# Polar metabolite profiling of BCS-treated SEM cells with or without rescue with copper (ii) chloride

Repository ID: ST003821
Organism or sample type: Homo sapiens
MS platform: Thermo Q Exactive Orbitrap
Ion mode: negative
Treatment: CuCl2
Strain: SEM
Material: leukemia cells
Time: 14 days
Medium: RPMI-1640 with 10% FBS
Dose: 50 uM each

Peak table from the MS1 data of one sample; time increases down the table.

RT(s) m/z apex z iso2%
145 146.025 1.4e5 - -
145 168.030 1.1e5 - -
147 217.977 4.0e5 - -
147 874.623 1.0e5 - -
148 116.907 5.8e5 - -
148 118.904 5.7e5 - -
148 172.991 5.5e5 - -
148 120.901 1.8e5 - -
148 160.897 1.2e5 - -
148 162.894 1.2e5 - -
150 417.047 3.4e5 1 -
150 151.040 1.8e6 1 -
150 161.025 1.4e5 - -
150 171.012 1.3e5 - -
150 170.997 1.1e5 - -
151 195.066 5.3e5 1 -
151 136.017 4.6e5 - -
153 381.981 6.9e5 1 -
155 149.001 2.1e5 - -
156 74.991 1.8e5 - -
158 239.020 8.8e5 1 -
158 237.041 3.9e5 1 -
158 169.014 2.5e5 - -
158 181.051 2.1e5 - -
158 396.947 1.7e5 - -
158 180.005 1.6e5 - -
158 151.999 1.6e5 - -
159 166.054 1.7e6 - -
159 123.045 2.4e5 - -
161 165.056 3.5e5 - -
161 92.022 1.4e5 - -
161 116.929 1.0e5 - -
162 299.041 3.1e5 - -
162 154.999 1.3e6 - -
162 225.041 5.9e5 1 -
162 221.946 2.3e5 - -
162 398.970 2.1e5 - -
162 139.007 2.0e5 - -
162 181.992 1.5e5 - -
162 187.061 1.4e5 - -
162 321.026 1.3e5 - -
162 163.040 1.3e5 - -
162 267.051 1.1e5 - -
162 141.056 1.1e5 - -
164 108.996 1.6e5 - -
164 170.009 1.2e5 - -
165 83.014 1.1e6 - -
165 115.040 6.1e5 - -
165 217.036 3.7e5 - -
165 126.905 1.8e5 - -
166 389.986 1.7e5 - -
167 192.067 1.1e6 1 -
167 490.881 1.1e6 1 24
167 241.036 1.0e6 1 -
167 248.973 6.5e5 - -
167 120.999 6.4e5 - -
167 335.041 5.9e5 1 -
167 223.025 5.2e5 1 -
167 259.046 4.9e5 - -
167 209.009 4.7e5 - -
167 549.950 4.2e5 - -
167 261.041 4.1e5 1 -
167 413.942 3.8e5 1 18
167 549.969 3.6e5 1 -
167 147.020 3.4e5 - -
167 297.062 3.2e5 1 -
167 135.971 3.0e5 - -
167 194.046 2.7e5 - -
167 109.029 2.7e5 - -
167 233.972 2.4e5 - -
167 429.022 2.2e5 - -
167 364.061 2.2e5 - -
167 284.024 2.2e5 - -
167 161.989 2.1e5 - -
167 330.980 2.1e5 - -
167 239.140 2.0e5 - -
167 150.990 2.0e5 - -
167 166.016 1.8e5 - -
167 145.051 1.8e5 - -
167 125.024 1.7e5 - -
167 435.033 1.7e5 1 -
167 257.067 1.6e5 - -
167 207.030 1.6e5 - -
167 223.985 1.3e5 - -
167 311.041 1.3e5 - -
167 319.046 1.0e5 - -
168 101.061 1.1e6 - -
168 258.921 4.4e5 - -
168 98.025 1.7e5 - -
168 177.092 1.4e5 - -
168 148.041 1.3e5 - -
170 198.954 3.5e5 - -
170 247.046 1.7e5 - -
170 182.010 1.3e5 - -
170 257.925 1.2e5 - -
170 306.968 1.2e5 - -
171 276.932 1.7e5 - -
172 407.002 1.2e6 - -
173 149.024 4.8e5 - -
173 167.035 3.2e5 - -
